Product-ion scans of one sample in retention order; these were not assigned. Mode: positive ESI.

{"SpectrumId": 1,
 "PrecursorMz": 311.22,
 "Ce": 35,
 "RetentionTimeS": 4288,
 "peaks": [[302.2261, 3], [293.2477, 100], [275.2738, 16], [225.1701, 3], [223.1798, 2], [210.9388, 3], [201.1688, 3], [196.9949, 3], [185.0627, 5], [92.9902, 3]]}

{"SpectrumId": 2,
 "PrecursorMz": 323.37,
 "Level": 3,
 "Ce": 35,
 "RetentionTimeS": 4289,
 "peaks": [[305.4578, 62], [277.3828, 19], [259.1850, 65], [247.4472, 100], [245.0854, 64], [238.9886, 78], [231.7563, 17], [226.7625, 59], [219.1725, 23], [189.2053, 44], [183.1387, 20], [164.9587, 14], [121.2649, 11]]}

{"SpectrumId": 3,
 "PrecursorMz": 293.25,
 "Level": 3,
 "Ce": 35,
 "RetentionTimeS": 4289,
 "peaks": [[275.3597, 100], [251.0459, 45], [235.0379, 6], [233.3687, 20], [229.4769, 37], [215.0957, 11], [209.2326, 8], [197.0754, 17], [195.2377, 19], [191.0355, 7], [189.1891, 9], [187.0248, 9], [149.2300, 7], [103.1004, 14]]}

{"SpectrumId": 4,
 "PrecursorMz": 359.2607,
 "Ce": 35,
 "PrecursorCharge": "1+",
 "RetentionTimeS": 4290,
 "peaks": [[342.3612, 17], [341.3139, 100], [323.0868, 10], [314.0020, 4], [239.2219, 16], [189.1944, 7]]}

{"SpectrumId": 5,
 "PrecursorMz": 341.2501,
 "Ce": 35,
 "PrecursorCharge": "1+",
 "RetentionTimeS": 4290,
 "peaks": [[325.1060, 3], [323.3820, 100], [305.1976, 3], [247.2542, 7], [244.9716, 3], [211.2216, 3], [148.9919, 5], [135.0003, 4], [121.0263, 4]]}

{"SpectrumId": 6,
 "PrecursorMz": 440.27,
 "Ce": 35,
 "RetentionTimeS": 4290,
 "peaks": [[422.0789, 32], [385.8850, 60], [317.7443, 100], [271.1461, 71], [223.2624, 83], [204.1041, 34]]}

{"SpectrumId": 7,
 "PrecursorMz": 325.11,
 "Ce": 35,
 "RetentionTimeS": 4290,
 "peaks": [[308.1893, 2], [307.1749, 16], [289.1219, 2], [269.1549, 100], [268.1855, 62], [265.0271, 3], [258.0110, 5], [213.1761, 6], [129.0416, 5], [123.0941, 3]]}

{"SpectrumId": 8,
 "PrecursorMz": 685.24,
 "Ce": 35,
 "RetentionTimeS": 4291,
 "peaks": [[639.1899, 31], [577.7733, 90], [509.3210, 100], [497.0468, 20], [457.3849, 25], [362.9055, 34]]}

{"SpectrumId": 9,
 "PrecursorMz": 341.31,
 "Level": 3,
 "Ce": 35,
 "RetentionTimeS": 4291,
 "peaks": [[323.3542, 100], [297.5980, 37], [273.4897, 6], [269.2347, 12], [245.0802, 17], [240.8774, 5], [186.9716, 8], [173.0554, 8], [158.9334, 18], [144.8423, 7], [106.9686, 30]]}

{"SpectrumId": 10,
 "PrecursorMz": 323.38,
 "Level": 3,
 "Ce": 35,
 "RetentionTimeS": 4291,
 "peaks": [[305.6257, 25], [247.3865, 41], [196.9384, 57], [170.9159, 82], [157.0661, 100], [144.9436, 94], [143.0244, 52]]}

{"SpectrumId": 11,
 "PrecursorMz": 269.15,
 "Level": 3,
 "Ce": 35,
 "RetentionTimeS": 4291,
 "peaks": [[213.1595, 100], [212.0767, 40], [185.0693, 4]]}

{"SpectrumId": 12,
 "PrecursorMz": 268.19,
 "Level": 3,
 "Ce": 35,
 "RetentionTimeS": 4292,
 "peaks": [[252.4119, 6], [213.2955, 3], [212.1796, 100], [210.1911, 5]]}

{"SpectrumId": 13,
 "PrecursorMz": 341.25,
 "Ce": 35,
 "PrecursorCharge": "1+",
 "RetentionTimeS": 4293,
 "peaks": [[323.3006, 100], [305.2055, 6], [285.3188, 2], [247.2676, 5], [239.0605, 2], [235.2151, 3], [230.8697, 4], [223.1884, 4], [203.0574, 3], [179.0731, 2]]}

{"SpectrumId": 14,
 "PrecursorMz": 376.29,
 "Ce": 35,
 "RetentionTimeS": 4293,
 "peaks": [[341.2711, 100], [327.4064, 14], [324.3078, 8], [315.2471, 6], [313.3115, 23], [277.2301, 11], [239.2264, 8], [172.0675, 27], [156.9460, 6], [153.0144, 20], [151.0720, 5], [148.9453, 13], [148.0027, 11], [141.1311, 20]]}

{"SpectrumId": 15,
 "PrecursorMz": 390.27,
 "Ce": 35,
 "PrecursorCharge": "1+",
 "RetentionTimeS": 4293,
 "peaks": [[380.6727, 4], [373.0400, 25], [372.1693, 3], [359.2444, 23], [356.7476, 3], [355.3621, 29], [341.2184, 100], [323.1552, 12], [277.1450, 6], [210.9225, 7], [207.0101, 2], [203.1352, 3], [195.0318, 3], [172.9841, 4]]}

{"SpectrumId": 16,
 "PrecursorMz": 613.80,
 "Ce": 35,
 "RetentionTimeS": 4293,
 "peaks": [[596.4687, 46], [595.8591, 100], [582.3876, 84], [570.2982, 17], [557.2454, 42], [526.2347, 56], [477.9050, 17], [441.3000, 97], [439.0269, 65], [434.3928, 74], [363.2860, 16], [322.2226, 41]]}

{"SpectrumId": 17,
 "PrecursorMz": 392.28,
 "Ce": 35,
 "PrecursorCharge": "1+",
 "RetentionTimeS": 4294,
 "peaks": [[374.3903, 37], [361.1228, 63], [348.1984, 15], [346.1097, 10], [330.2704, 16], [280.0694, 18], [278.8665, 14], [166.9489, 38], [151.1993, 14], [150.1845, 36], [148.9399, 100], [137.1595, 14], [133.0376, 14], [121.0698, 13]]}

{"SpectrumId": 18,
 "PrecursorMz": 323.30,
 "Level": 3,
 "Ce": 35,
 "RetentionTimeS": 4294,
 "peaks": [[305.3997, 80], [301.3407, 56], [299.2481, 22], [295.3526, 100], [281.6527, 31], [265.3841, 11], [255.2009, 25], [245.4768, 75], [222.9362, 57], [209.2380, 31], [197.2513, 16], [183.1327, 46], [171.1184, 59], [142.8336, 10]]}

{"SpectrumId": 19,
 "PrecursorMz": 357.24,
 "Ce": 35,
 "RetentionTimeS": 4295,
 "peaks": [[348.2580, 6], [339.3432, 100], [312.9744, 2], [312.2845, 3], [282.8726, 2], [243.1176, 10], [234.9723, 2], [170.2104, 2], [168.9443, 4], [149.1699, 3]]}

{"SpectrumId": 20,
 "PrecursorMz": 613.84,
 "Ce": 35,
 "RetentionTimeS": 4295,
 "peaks": [[595.7700, 100], [584.2932, 54], [576.5367, 21], [529.1709, 36], [520.2551, 34], [381.0647, 24], [279.9092, 44], [270.2023, 40]]}

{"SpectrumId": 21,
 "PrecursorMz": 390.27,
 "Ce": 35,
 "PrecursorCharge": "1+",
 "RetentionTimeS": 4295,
 "peaks": [[372.9236, 16], [372.1100, 3], [371.4551, 5], [359.2243, 15], [355.2037, 31], [354.1187, 3], [341.1841, 100], [327.3389, 7], [313.1593, 3], [275.2297, 7], [191.0125, 3], [167.0209, 3], [161.1519, 4], [151.1303, 3]]}

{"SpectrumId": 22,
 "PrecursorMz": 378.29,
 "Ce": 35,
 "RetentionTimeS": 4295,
 "peaks": [[361.2267, 66], [360.0435, 68], [343.2159, 100], [342.1944, 24], [332.2172, 44], [309.3825, 31], [273.1257, 33], [270.7782, 56], [259.2762, 55], [236.9531, 29], [213.1389, 31], [133.1499, 33], [126.8295, 59], [125.1058, 35]]}

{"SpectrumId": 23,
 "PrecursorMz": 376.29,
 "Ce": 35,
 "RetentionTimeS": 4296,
 "peaks": [[367.7059, 22], [366.7590, 38], [359.1100, 44], [358.3960, 40], [340.7376, 100], [327.1497, 65], [316.9702, 13], [315.3422, 13], [294.1759, 14], [293.3448, 14], [225.1725, 12], [221.1965, 18], [211.1862, 15], [208.9468, 18]]}

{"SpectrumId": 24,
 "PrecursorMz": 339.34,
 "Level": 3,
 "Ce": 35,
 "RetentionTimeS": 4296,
 "peaks": [[321.2937, 100], [311.3597, 3], [303.3591, 11], [245.2909, 12], [241.3825, 4], [197.1619, 2], [195.2491, 4], [192.9648, 6], [175.4061, 3], [160.8813, 14], [151.1902, 4], [136.8938, 6], [133.1576, 2]]}

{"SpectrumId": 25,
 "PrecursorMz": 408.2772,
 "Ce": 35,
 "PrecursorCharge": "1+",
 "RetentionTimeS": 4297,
 "peaks": [[390.8823, 100], [373.1414, 53], [355.0916, 72], [255.1907, 15], [252.0893, 27]]}

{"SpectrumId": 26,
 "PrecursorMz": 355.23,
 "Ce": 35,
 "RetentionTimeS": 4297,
 "peaks": [[338.2656, 3], [337.2758, 100], [313.7743, 10], [293.1493, 2], [281.3164, 3], [261.2149, 9], [224.9336, 2], [215.0952, 4], [197.1024, 2], [124.9176, 2]]}

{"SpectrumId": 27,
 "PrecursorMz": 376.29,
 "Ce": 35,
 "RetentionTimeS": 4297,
 "peaks": [[358.9231, 85], [341.2433, 100], [291.2199, 12], [212.1664, 57]]}

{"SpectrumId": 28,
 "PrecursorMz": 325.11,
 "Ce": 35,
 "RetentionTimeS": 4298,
 "peaks": [[307.3491, 24], [289.0671, 5], [288.0146, 3], [270.9156, 2], [269.2664, 93], [268.1838, 100]]}

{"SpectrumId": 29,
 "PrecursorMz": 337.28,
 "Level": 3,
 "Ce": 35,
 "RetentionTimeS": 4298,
 "peaks": [[319.1699, 100], [281.2784, 10], [231.1348, 37], [229.0997, 22], [225.1822, 68], [213.1892, 34], [208.9288, 56], [194.9174, 38], [189.2033, 20], [183.2837, 14], [167.0827, 61], [163.0434, 9], [159.0657, 16], [146.9275, 29]]}

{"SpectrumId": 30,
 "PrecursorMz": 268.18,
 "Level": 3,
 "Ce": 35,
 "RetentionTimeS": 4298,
 "peaks": [[253.4892, 7], [251.8230, 20], [225.8710, 4], [213.0525, 7], [212.1340, 100], [185.2243, 4], [149.1208, 9]]}

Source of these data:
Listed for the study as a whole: food metagenome, blank sample
Instrument: LTQ-FT (Thermo Fisher Scientific)
Run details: organism: food metagenome; food: Liquid milk
Dataset: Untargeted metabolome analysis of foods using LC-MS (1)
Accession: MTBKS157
